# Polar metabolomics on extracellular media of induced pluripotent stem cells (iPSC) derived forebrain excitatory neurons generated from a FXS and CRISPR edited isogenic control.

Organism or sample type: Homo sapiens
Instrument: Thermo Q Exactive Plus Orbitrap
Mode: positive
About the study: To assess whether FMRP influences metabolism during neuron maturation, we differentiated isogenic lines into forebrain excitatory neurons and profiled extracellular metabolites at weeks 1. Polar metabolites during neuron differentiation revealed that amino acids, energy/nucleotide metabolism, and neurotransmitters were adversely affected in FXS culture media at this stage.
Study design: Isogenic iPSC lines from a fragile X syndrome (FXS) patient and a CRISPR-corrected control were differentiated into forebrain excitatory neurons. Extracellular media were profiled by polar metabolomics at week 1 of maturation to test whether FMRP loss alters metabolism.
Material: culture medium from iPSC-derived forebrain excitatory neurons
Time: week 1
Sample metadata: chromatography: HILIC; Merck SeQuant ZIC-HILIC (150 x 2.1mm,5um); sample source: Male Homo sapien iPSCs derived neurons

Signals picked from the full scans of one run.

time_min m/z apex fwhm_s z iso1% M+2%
6.39 105.103 4.7e4 20 - - -
6.39 128.095 4.3e4 10 - - -
6.39 446.168 4.3e4 19 - - -
6.39 201.066 4.3e4 17 - - -
6.42 140.082 2.8e5 29 - - -
6.42 188.128 2.7e5 20 - - -
6.42 75.100 2.5e5 37 - - -
6.42 158.096 2.3e5 56 - - -
6.42 143.082 2.1e5 43 - - -
6.42 141.102 1.8e5 43 - - -
6.42 588.190 1.6e5 16 1 32 -
6.42 163.098 1.2e5 30 - - -
6.42 142.123 1.2e5 23 - - -
6.42 152.082 1.1e5 39 - - -
6.42 151.087 8.9e4 40 - - -
6.42 89.108 8.7e4 36 - - -
6.42 126.055 7.4e4 19 - - -
6.42 237.052 6.5e4 6 - - -
6.42 131.082 5.8e4 20 - - -
6.42 236.149 5.1e4 9 - - -
6.42 181.108 5.1e4 16 - - -
6.42 167.154 4.9e4 22 - - -
6.42 198.149 4.3e4 10 - - -
6.44 169.072 9.9e4 36 - - -
6.44 180.102 7.6e4 29 - - -
6.44 212.128 6.7e4 20 - - -
6.44 114.128 5.7e4 22 - - -
6.44 174.112 4.3e4 12 - - -
6.46 115.123 3.9e5 39 - - -
6.46 149.082 1.1e5 32 - - -
6.46 123.092 8.8e4 27 - - -
6.46 313.176 7.9e4 32 - - -
6.46 227.114 6.4e4 17 - - -
6.46 123.067 6.0e4 20 - - -
6.46 168.102 5.0e4 12 - - -
6.46 181.097 4.9e4 16 - - -
6.49 222.116 3.2e5 21 - - -
6.49 127.050 2.4e5 19 - - -
6.49 198.080 1.6e5 42 - - -
6.49 189.123 1.4e5 16 - - -
6.49 212.085 1.4e5 16 - - -
6.49 228.086 1.2e5 16 - - -
6.49 203.223 6.6e4 29 - - -
6.49 183.149 5.6e4 20 - - -
6.51 245.161 2.1e5 14 - - -
6.51 91.030 1.7e5 127 - - -
6.51 154.097 1.6e5 33 - - -
6.51 195.121 1.5e5 39 - - -
6.51 285.148 1.2e5 10 - - -
6.51 170.065 9.7e4 26 - - -
6.51 406.114 8.9e4 13 - - -
6.51 427.098 8.2e4 11 - - -
6.51 418.177 8.0e4 14 - - -
6.51 265.112 6.9e4 17 - - -
6.51 209.128 6.4e4 23 - - -
6.54 146.980 3.1e5 7 - - -
6.54 356.218 2.7e5 17 - - -
6.54 155.154 2.1e5 9 - - -
6.54 156.991 2.0e5 36 - - -
6.54 228.232 1.6e5 39 - - -
6.54 500.296 1.3e5 19 - - -
6.54 192.138 8.0e4 32 - - -
6.54 132.056 7.7e4 17 - - -
6.54 157.989 7.4e4 25 - - -
6.54 112.112 7.0e4 33 - - -
6.56 118.080 3.4e5 11 - - -
6.56 336.120 1.9e5 13 - - -
6.56 271.129 1.5e5 17 - - -
6.56 396.195 1.2e5 14 - - -
6.56 143.118 9.9e4 39 - - -
6.58 314.138 4.5e5 10 - - -
6.58 156.077 4.3e5 43 - - -
6.58 374.213 3.8e5 9 - - -
6.58 96.081 3.7e5 14 - - -
6.58 298.161 3.4e5 14 1 26 -
6.58 301.111 1.7e5 16 - - -
6.58 313.067 1.6e5 11 - - -
6.58 405.116 1.4e5 13 - - -
6.61 222.108 3.3e5 9 - - -
6.61 222.097 2.9e5 14 - - -
6.61 238.086 2.8e5 14 - - -
6.61 100.076 2.3e5 39 - - -
6.61 278.123 2.0e5 16 - - -
6.61 320.143 1.8e5 7 - - -
6.61 293.080 1.7e5 10 - - -
6.61 126.092 1.0e5 20 - - -
6.61 488.394 7.0e4 14 - - -
6.63 291.085 4.4e5 11 - - -
6.63 72.086 2.8e5 11 - - -
6.63 72.075 2.6e5 13 - - -
6.63 72.062 2.4e5 11 - - -
6.63 146.081 2.0e5 47 - - -
6.63 217.154 1.4e5 7 - - -
6.63 154.053 1.3e5 20 - - -
6.63 256.059 1.2e5 17 - - -
6.63 260.113 7.6e4 11 - - -
6.66 118.045 2.8e5 13 - - -
6.66 228.123 8.2e4 19 - - -
6.68 196.058 3.1e5 13 - - -
6.68 118.095 2.5e5 11 - - -
